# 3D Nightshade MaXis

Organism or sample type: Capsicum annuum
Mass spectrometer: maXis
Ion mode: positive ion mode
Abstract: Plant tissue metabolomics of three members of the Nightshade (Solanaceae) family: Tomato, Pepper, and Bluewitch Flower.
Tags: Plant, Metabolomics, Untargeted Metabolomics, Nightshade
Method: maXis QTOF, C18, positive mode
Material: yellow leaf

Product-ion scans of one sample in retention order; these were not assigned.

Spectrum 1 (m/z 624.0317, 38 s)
"m/e","Abund"
"622.029","100"
"540.005","19"
"558.017","9"
"477.989","7"
"475.994","7"
"331.953","4"

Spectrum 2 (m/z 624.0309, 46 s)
"m/e","Abund"
"622.028","100"
"540.004","12"
"477.988","6"
"475.994","5"
"455.989","5"
"393.969","5"

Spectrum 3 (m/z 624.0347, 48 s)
"m/e","Abund"
"622.029","100"
"540.006","18"
"477.989","6"
"475.990","5"
"624.033","4"
"558.016","4"

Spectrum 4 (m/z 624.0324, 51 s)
"m/e","Abund"
"622.028","100"
"540.005","17"
"477.988","9"
"558.015","5"
"413.976","4"
"475.993","4"

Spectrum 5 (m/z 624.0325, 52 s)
"m/e","Abund"
"622.030","100"
"540.006","16"
"558.015","7"
"477.989","6"
"475.991","6"
"393.969","4"
"455.986","4"

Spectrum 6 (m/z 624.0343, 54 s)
"m/e","Abund"
"622.029","100"
"540.005","16"
"558.016","6"
"393.969","6"
"477.992","5"
"455.984","5"
"475.990","4"

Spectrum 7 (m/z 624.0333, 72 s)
"m/e","Abund"
"622.029","100"
"540.006","19"
"477.989","6"
"558.016","6"
"393.970","4"
"475.993","4"

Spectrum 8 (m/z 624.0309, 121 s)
"m/e","Abund"
"622.029","100"
"540.004","15"
"558.016","7"
"477.990","6"
"475.991","5"
"393.970","5"
"455.987","4"

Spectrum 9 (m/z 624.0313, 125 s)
"m/e","Abund"
"622.029","100"
"540.006","16"
"477.989","9"
"558.015","5"
"475.993","4"

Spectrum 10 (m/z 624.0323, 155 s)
"m/e","Abund"
"622.029","100"
"540.006","19"
"477.989","8"
"558.015","7"
"624.037","4"
"475.991","4"

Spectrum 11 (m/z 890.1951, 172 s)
"m/e","Abund"
"287.054","100"
"288.058","16"
"619.098","12"
"361.024","9"
"339.097","5"
"201.006","5"

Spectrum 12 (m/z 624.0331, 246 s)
"m/e","Abund"
"622.029","100"
"540.007","23"
"477.989","6"
"455.988","6"
"393.972","5"
"558.017","5"

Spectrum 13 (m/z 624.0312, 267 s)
"m/e","Abund"
"622.028","100"
"540.006","13"
"477.986","9"
"393.968","7"
"455.986","6"
"558.017","5"
"475.997","4"
"351.959","4"

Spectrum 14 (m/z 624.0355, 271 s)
"m/e","Abund"
"622.029","100"
"540.005","15"
"477.991","8"
"558.014","7"
"393.970","5"
"413.976","4"
"475.990","4"
"541.012","4"

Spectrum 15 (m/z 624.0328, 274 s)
"m/e","Abund"
"622.029","100"
"540.006","18"
"477.992","7"
"558.015","7"
"624.033","6"
"475.997","5"
"455.984","5"
"415.972","5"

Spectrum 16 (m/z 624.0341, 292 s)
"m/e","Abund"
"622.030","100"
"540.005","15"
"477.989","10"
"475.993","8"
"558.015","7"
"393.973","6"
"413.979","5"
"455.988","4"
"624.036","4"

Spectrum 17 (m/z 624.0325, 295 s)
"m/e","Abund"
"622.028","100"
"540.005","19"
"477.989","7"
"558.017","6"
"455.987","4"
"331.953","4"

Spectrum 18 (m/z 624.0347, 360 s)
"m/e","Abund"
"622.030","100"
"540.003","15"
"477.992","7"
"558.015","7"
"455.986","5"
"475.994","5"
"413.980","5"

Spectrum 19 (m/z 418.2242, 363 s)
"m/e","Abund"
"321.144","100"
"146.982","52"
"221.055","37"
"203.044","16"
"355.120","5"
"141.089","4"

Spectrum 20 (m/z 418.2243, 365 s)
"m/e","Abund"
"321.144","100"
"146.982","62"
"221.055","38"
"203.046","19"
"141.088","7"
"337.110","6"

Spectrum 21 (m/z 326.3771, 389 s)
"m/e","Abund"
"326.377","100"
"186.223","16"

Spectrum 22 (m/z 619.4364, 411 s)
"m/e","Abund"
"619.436","100"
"540.005","44"
"477.989","17"
"558.014","15"
"415.972","14"
"393.972","13"
"331.956","11"
"475.992","11"
"413.973","10"
"351.958","8"
"455.991","8"
"541.010","6"
"391.979","5"
"457.976","5"
"395.964","5"

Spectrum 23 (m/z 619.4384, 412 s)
"m/e","Abund"
"619.438","100"
"540.005","57"
"413.977","16"
"475.994","14"
"558.009","14"
"477.988","12"
"331.952","11"
"455.981","7"
"377.229","7"
"292.931","7"
"415.973","6"
"289.943","6"
"125.993","6"
"393.967","5"

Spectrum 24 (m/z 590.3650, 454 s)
"m/e","Abund"
"590.367","100"
"533.252","91"
"530.344","36"
"461.234","26"
"534.251","24"
"505.218","22"
"565.278","20"
"493.253","19"

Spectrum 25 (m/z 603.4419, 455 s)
"m/e","Abund"
"603.443","100"
"543.370","8"
"473.296","5"

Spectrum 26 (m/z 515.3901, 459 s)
"m/e","Abund"
"515.392","100"
"303.169","4"

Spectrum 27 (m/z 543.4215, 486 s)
"m/e","Abund"
"543.423","100"
"482.384","12"
"258.133","10"
"483.385","8"
"370.259","8"
"183.066","7"
"432.240","7"
"371.262","6"
"240.127","6"
"156.067","6"

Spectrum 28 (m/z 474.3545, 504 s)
"m/e","Abund"
"474.355","100"
"362.230","25"
"363.235","11"
"197.078","4"

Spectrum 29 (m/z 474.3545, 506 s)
"m/e","Abund"
"474.355","100"
"362.229","17"
"472.336","8"
"363.234","5"
"417.252","4"
"361.190","3"
"471.326","3"
"471.358","3"

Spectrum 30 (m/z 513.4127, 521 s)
"m/e","Abund"
"513.412","100"
